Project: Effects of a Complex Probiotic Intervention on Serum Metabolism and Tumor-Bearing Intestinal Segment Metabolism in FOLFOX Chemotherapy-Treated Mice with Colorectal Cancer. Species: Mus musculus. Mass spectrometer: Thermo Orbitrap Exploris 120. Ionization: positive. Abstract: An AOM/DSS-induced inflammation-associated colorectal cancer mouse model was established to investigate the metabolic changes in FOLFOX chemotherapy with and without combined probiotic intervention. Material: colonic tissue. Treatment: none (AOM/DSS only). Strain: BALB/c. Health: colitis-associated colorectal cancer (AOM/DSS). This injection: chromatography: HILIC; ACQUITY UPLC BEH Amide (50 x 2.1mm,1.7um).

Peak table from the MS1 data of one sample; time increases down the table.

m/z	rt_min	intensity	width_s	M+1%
514.872	3.02	4.2e5	3	-
784.704	3.02	4.0e5	3	-
614.811	3.02	3.5e5	5	-
208.013	3.02	3.4e5	5	-
588.860	3.02	3.3e5	5	-
574.880	3.02	3.3e5	5	-
631.784	3.02	3.1e5	4	-
650.786	3.02	3.0e5	4	-
389.952	3.02	3.0e5	4	-
962.684	3.03	4.0e6	3	25
920.755	3.03	3.4e6	3	21
584.814	3.03	3.4e6	4	12
960.691	3.03	3.3e6	3	47
238.913	3.03	2.8e6	5	-
728.799	3.03	2.2e6	3	-
866.695	3.03	2.1e6	3	-
815.719	3.03	1.8e6	3	-
1060.660	3.03	1.8e6	3	-
716.745	3.03	1.6e6	3	-
1018.733	3.03	1.6e6	3	-
814.722	3.03	1.6e6	3	-
1058.667	3.03	1.5e6	3	-
826.779	3.03	1.5e6	3	-
1020.731	3.03	1.4e6	3	-
717.742	3.03	1.3e6	3	-
632.784	3.03	1.2e6	5	-
140.936	3.03	1.2e6	5	-
1062.645	3.03	1.2e6	3	-
924.754	3.03	1.2e6	3	-
913.696	3.03	1.1e6	3	76
883.679	3.03	1.1e6	3	75
715.748	3.03	1.1e6	3	-
376.825	3.03	1.0e6	5	-
514.832	3.03	9.2e5	3	-
624.750	3.03	8.9e5	5	-
785.702	3.03	8.7e5	3	-
572.783	3.03	7.9e5	3	-
932.667	3.03	7.3e5	3	-
737.708	3.03	7.2e5	3	-
80.534	3.03	6.8e5	3	-
416.855	3.03	6.8e5	3	-
735.716	3.03	6.7e5	3	-
612.809	3.03	6.6e5	3	-
983.647	3.03	6.0e5	3	-
335.868	3.03	6.0e5	4	-
74.085	3.03	5.5e5	3	-
1002.616	3.03	5.4e5	3	-
687.724	3.03	5.4e5	3	-
390.858	3.03	5.3e5	5	-
708.827	3.03	5.2e5	3	-
1064.629	3.03	5.0e5	3	-
816.219	3.03	4.7e5	3	-
490.833	3.03	4.6e5	5	-
1100.596	3.03	4.0e5	3	-
710.790	3.03	3.9e5	4	-
433.845	3.03	3.8e5	4	-
334.918	3.03	3.8e5	5	-
1030.641	3.03	3.8e5	3	-
84.971	3.03	3.8e5	3	-
534.825	3.03	3.7e5	3	-
767.229	3.03	3.7e5	3	-
915.679	3.03	3.6e5	3	-
362.904	3.03	3.6e5	3	-
833.691	3.03	3.5e5	3	-
516.832	3.03	3.4e5	3	-
1081.619	3.03	3.1e5	3	-
637.739	3.03	3.1e5	3	-
530.826	3.04	3.8e6	5	20
334.873	3.04	1.4e6	5	-
388.860	3.04	1.3e6	5	-
474.803	3.04	1.1e6	5	-
804.672	3.04	1.0e6	3	-
834.689	3.04	9.2e5	3	-
122.924	3.04	9.0e5	6	-
736.713	3.04	8.4e5	3	-
378.842	3.04	8.3e5	3	-
432.852	3.04	7.6e5	5	-
294.879	3.04	5.6e5	5	-
706.695	3.04	5.6e5	5	-
669.735	3.04	5.5e5	5	-
984.633	3.04	5.1e5	3	-
672.720	3.04	4.9e5	4	-
935.647	3.04	4.9e5	3	-
855.655	3.04	4.9e5	3	-
904.639	3.04	4.5e5	3	-
722.727	3.04	4.1e5	3	-
212.068	3.04	3.9e5	3	-
670.860	3.04	3.1e5	3	-
236.899	3.04	3.1e5	4	-
338.076	3.06	3.2e6	2	-
192.906	3.06	2.9e6	5	-
428.796	3.06	2.9e6	5	-
630.781	3.06	2.7e6	5	-
180.871	3.06	2.3e6	7	-
532.805	3.06	1.6e6	5	-
474.783	3.06	1.2e6	5	-
608.718	3.06	9.8e5	5	-
526.772	3.06	9.7e5	5	-
182.888	3.06	9.5e5	3	-
280.865	3.06	8.4e5	3	-
510.741	3.06	8.2e5	3	-
728.761	3.06	7.3e5	5	-
534.804	3.06	5.1e5	5	-
610.719	3.06	5.1e5	5	-
572.761	3.06	4.8e5	5	-
454.832	3.06	4.7e5	5	-
634.765	3.06	4.2e5	5	-
282.862	3.06	3.9e5	3	-
184.885	3.06	3.5e5	3	-
472.785	3.07	2.7e6	5	-
86.909	3.07	2.3e6	5	-
332.817	3.07	2.0e6	7	-
274.852	3.07	1.9e6	7	-
374.809	3.07	1.2e6	4	-
632.761	3.07	1.2e6	5	-
414.762	3.07	1.1e6	5	-
156.042	3.07	1.0e6	4	-
570.760	3.07	9.8e5	5	-
670.716	3.07	8.6e5	2	-
246.156	3.07	7.6e5	5	-
634.740	3.07	7.2e5	3	-
222.823	3.07	6.2e5	4	-
276.850	3.07	5.5e5	4	-
534.784	3.07	5.5e5	5	-
376.807	3.07	5.1e5	4	-
572.738	3.07	4.9e5	6	-
274.909	3.07	4.7e5	7	-
476.763	3.07	4.4e5	5	-
512.740	3.07	3.2e5	5	-
336.853	3.07	3.1e5	6	-
119.118	3.08	3.7e6	5	5
412.764	3.08	2.6e6	5	-
474.764	3.08	1.1e6	5	-
120.096	3.08	6.3e5	2	-
672.696	3.08	5.5e5	3	-
284.064	3.08	5.3e5	2	-
574.719	3.08	4.3e5	3	-
536.764	3.08	4.1e5	4	-
186.052	3.08	3.5e5	4	-
331.208	3.08	3.1e5	3	-
260.171	3.09	3.1e6	4	10
237.003	3.09	1.0e6	3	-
636.719	3.09	5.4e5	5	-
674.674	3.09	5.1e5	4	28
179.982	3.09	4.9e5	3	-
138.919	3.09	4.6e5	7	-
378.786	3.09	4.6e5	5	-
232.842	3.10	3.3e6	7	-
414.743	3.10	1.6e6	5	-
376.788	3.10	1.3e6	5	-
276.831	3.10	9.3e5	7	-
234.840	3.10	9.1e5	6	-
478.742	3.10	7.7e5	5	-
161.092	3.10	5.4e5	3	-
318.783	3.10	5.1e5	5	-
129.113	3.10	5.0e5	5	-
454.697	3.10	3.1e5	5	-
370.754	3.11	2.6e6	5	-
638.699	3.11	1.8e6	4	21
476.744	3.11	1.5e6	5	-
576.699	3.11	1.1e6	5	15
372.752	3.11	1.1e6	5	-
162.112	3.11	1.0e6	3	-
308.197	3.11	9.0e5	3	-
227.031	3.11	9.0e5	3	-
676.653	3.11	8.8e5	4	23
514.699	3.11	8.7e5	5	-
416.742	3.11	7.2e5	5	-
452.699	3.11	6.5e5	5	-
85.028	3.11	6.0e5	3	-
776.611	3.11	5.8e5	4	43
538.743	3.11	5.1e5	4	-
384.082	3.11	5.0e5	3	-
738.653	3.11	4.9e5	4	30
415.738	3.11	4.8e5	9	-
85.030	3.11	4.5e5	3	-
333.793	3.11	4.4e5	11	-
267.014	3.11	4.3e5	3	-
191.102	3.11	4.1e5	2	-
876.570	3.11	4.0e5	4	60
838.612	3.11	3.9e5	4	-
516.698	3.11	3.9e5	5	-
840.610	3.11	3.8e5	4	-
614.653	3.11	3.7e5	4	22
174.123	3.11	3.6e5	3	-
170.117	3.12	9.1e5	9	-
306.048	3.12	3.9e5	3	-
218.138	3.13	1.8e6	3	-
116.030	3.13	4.0e5	3	-
122.082	3.14	1.2e6	3	-
125.086	3.14	6.7e5	3	-
158.188	3.14	4.6e5	3	-
161.198	3.14	4.1e5	3	-
167.244	3.16	2.2e6	3	-
181.028	3.16	7.3e5	14	-
170.254	3.16	4.9e5	3	-
177.087	3.17	1.0e6	3	-
130.086	3.17	9.9e5	4	-
252.999	3.17	4.1e5	3	-
231.145	3.17	3.7e5	3	-
146.081	3.18	1.1e6	5	-
259.176	3.18	8.5e5	3	-
200.175	3.18	8.3e5	8	10
260.124	3.18	7.9e5	5	-
332.031	3.18	5.7e5	8	-
276.065	3.18	3.9e5	7	-
419.224	3.18	3.6e5	5	-
196.097	3.19	1.3e6	3	-
131.118	3.19	1.1e6	9	7
302.218	3.19	6.0e5	3	-
290.128	3.19	4.8e5	3	-
186.112	3.19	4.1e5	5	-
202.119	3.19	3.8e5	4	-
124.024	3.19	3.1e5	13	-
283.062	3.20	4.0e6	3	9
148.097	3.20	3.1e6	8	7
184.090	3.20	3.0e6	3	8
130.097	3.20	2.7e6	13	6
201.117	3.20	1.5e6	3	-
70.065	3.20	1.1e6	14	-
75.055	3.20	8.5e5	10	-
228.080	3.20	8.5e5	3	-
140.002	3.20	7.9e5	13	-
298.813	3.20	6.9e5	12	-
285.119	3.20	6.4e5	3	-
195.881	3.20	4.4e5	12	-
168.077	3.20	4.1e5	6	-
344.147	3.20	3.9e5	3	-
117.102	3.20	3.2e5	9	-
207.097	3.21	1.7e6	3	-
317.193	3.21	1.6e6	8	13
294.181	3.21	9.1e5	4	-
112.087	3.21	8.8e5	8	-
329.182	3.21	7.9e5	3	-
205.118	3.21	7.2e5	8	-
276.119	3.21	6.5e5	3	-
314.075	3.21	6.3e5	3	-
297.144	3.21	6.1e5	3	-
283.009	3.21	5.7e5	3	-
127.050	3.21	5.4e5	11	-
199.119	3.21	4.9e5	4	-
156.149	3.21	4.6e5	10	-
154.050	3.21	4.2e5	3	-
157.097	3.21	4.1e5	6	-
144.102	3.21	4.0e5	3	-
146.092	3.21	3.8e5	4	-
189.179	3.21	3.6e5	9	-
104.070	3.22	3.3e6	4	-
188.103	3.22	1.8e6	3	-
97.076	3.22	8.5e5	8	-
255.109	3.22	5.5e5	3	-
375.199	3.22	4.7e5	7	-
195.113	3.22	4.6e5	3	-
175.108	3.22	4.6e5	3	-
127.123	3.22	3.8e5	8	-
150.058	3.22	3.7e5	11	-
280.165	3.22	3.3e5	4	-
216.868	3.22	3.2e5	9	-
172.072	3.22	3.2e5	3	-
174.149	3.22	3.1e5	6	-
416.263	3.22	3.0e5	6	-
160.108	3.24	2.3e6	3	-
245.161	3.24	2.2e6	3	-
109.076	3.24	2.0e6	6	7
165.051	3.24	1.8e6	13	-
216.123	3.24	1.0e6	3	-
387.125	3.24	7.2e5	3	-
168.065	3.24	6.3e5	3	-
222.988	3.24	6.0e5	3	-
188.176	3.25	3.9e6	10	-
147.076	3.25	3.4e6	4	5
146.165	3.25	3.3e6	10	8
118.086	3.25	2.7e6	9	6
160.901	3.25	2.4e6	13	-
83.060	3.25	2.1e6	9	-
241.155	3.25	2.1e6	9	13
173.103	3.25	1.4e6	8	-
74.096	3.25	1.1e6	8	-
145.108	3.25	1.0e6	8	-
171.149	3.25	9.4e5	9	-
144.982	3.25	6.7e5	8	-
189.123	3.25	6.2e5	4	-
141.113	3.25	6.0e5	9	-
88.076	3.25	4.5e5	6	-
164.092	3.25	4.3e5	4	-
88.112	3.25	4.1e5	8	-
162.899	3.25	4.0e5	13	-
269.124	3.25	3.6e5	5	-
136.062	3.25	3.4e5	7	-
227.139	3.25	3.4e5	8	-
182.081	3.25	3.3e5	9	-
152.070	3.25	3.1e5	8	-
292.175	3.26	2.9e6	3	-
320.163	3.26	9.3e5	3	-
215.139	3.26	8.3e5	8	-
120.107	3.26	7.9e5	15	-
129.066	3.26	7.3e5	3	-
274.274	3.26	4.2e5	8	-
225.207	3.26	4.1e5	8	-
84.081	3.26	3.9e5	8	-
159.076	3.26	3.2e5	5	-
258.145	3.27	3.8e6	3	-
128.071	3.27	1.7e6	5	-
314.171	3.27	1.5e6	3	-
213.123	3.27	1.2e6	5	-
72.081	3.27	1.0e6	10	-
317.136	3.27	8.7e5	3	-
255.145	3.27	8.5e5	13	-
89.107	3.27	8.3e5	8	-
459.157	3.27	7.4e5	3	-
178.107	3.27	6.5e5	4	-
671.384	3.27	6.1e5	3	-
182.092	3.27	5.8e5	3	-
357.225	3.27	5.5e5	6	-
229.154	3.27	5.5e5	9	-
167.081	3.27	5.5e5	3	-
331.209	3.27	5.4e5	5	-
310.176	3.27	4.2e5	6	-
312.192	3.27	4.0e5	4	-
407.228	3.27	3.5e5	3	-
74.071	3.27	3.3e5	9	-
175.119	3.28	3.7e6	3	-
218.113	3.28	2.3e6	2	-
230.113	3.28	2.1e6	3	-
290.150	3.28	1.4e6	3	-
231.145	3.28	1.4e6	3	-
92.016	3.28	1.3e6	3	-
228.087	3.28	1.1e6	2	-
177.087	3.28	1.0e6	3	-
78.956	3.28	8.7e5	4	-
270.121	3.28	7.6e5	3	-
86.060	3.28	5.2e5	2	-
269.161	3.28	4.6e5	8	-
262.176	3.28	4.2e5	2	-
326.207	3.28	3.8e5	5	-
388.255	3.28	3.6e5	2	-
228.159	3.28	3.4e5	3	-
203.139	3.29	2.4e6	3	10
144.927	3.29	1.8e6	9	-
257.124	3.29	1.1e6	3	-
188.128	3.29	1.1e6	3	-
246.109	3.29	1.0e6	2	-
116.082	3.29	8.9e5	5	-
144.048	3.29	5.4e5	5	-
387.235	3.29	4.8e5	3	-
122.071	3.29	3.6e5	3	-
279.975	3.30	3.9e6	3	-
345.947	3.30	3.6e6	2	-
361.978	3.30	2.4e6	3	-
174.011	3.30	1.8e6	3	-
291.021	3.30	1.4e6	3	-
155.081	3.30	4.9e5	2	-
120.966	3.30	4.3e5	5	-
380.027	3.32	3.6e6	3	-
256.014	3.32	3.6e6	3	-
284.972	3.32	3.2e6	5	-
210.956	3.32	2.8e6	6	-
462.030	3.32	2.7e6	2	-
254.147	3.32	2.4e6	3	-
504.888	3.32	1.4e6	7	-
202.969	3.32	1.4e6	5	-
544.033	3.32	1.2e6	3	-
327.051	3.32	1.1e6	3	-
366.975	3.32	1.0e6	4	-
443.982	3.32	8.0e5	3	-
467.943	3.32	8.0e5	4	-
648.891	3.32	7.5e5	6	-
308.933	3.32	7.5e5	5	-
242.962	3.32	6.4e5	6	-
294.938	3.32	5.1e5	7	-
135.003	3.32	4.3e5	5	-
378.921	3.32	3.6e5	7	-
496.958	3.33	3.7e6	4	-
287.070	3.33	3.7e6	3	-
562.930	3.33	3.5e6	3	-
702.975	3.33	3.0e6	3	-
586.056	3.33	2.7e6	2	-
679.013	3.33	2.6e6	2	-
644.933	3.33	2.3e6	3	-
516.987	3.33	2.1e6	3	-
540.948	3.33	2.1e6	3	-
622.951	3.33	2.0e6	3	-
192.014	3.33	1.6e6	3	-
458.945	3.33	1.6e6	5	-
784.978	3.33	1.6e6	2	-
578.961	3.33	1.5e6	4	-
520.919	3.33	1.4e6	5	-
726.936	3.33	1.4e6	2	-
633.978	3.33	1.4e6	3	-
376.942	3.33	1.4e6	5	-
390.994	3.33	1.2e6	4	-
518.966	3.33	1.2e6	4	-
254.982	3.33	1.2e6	3	-
146.019	3.33	1.1e6	7	-
624.930	3.33	1.1e6	3	-
586.891	3.33	1.0e6	5	-
646.912	3.33	1.0e6	3	-
144.985	3.33	1.0e6	5	-
704.953	3.33	9.7e5	3	-
808.939	3.33	9.5e5	2	-
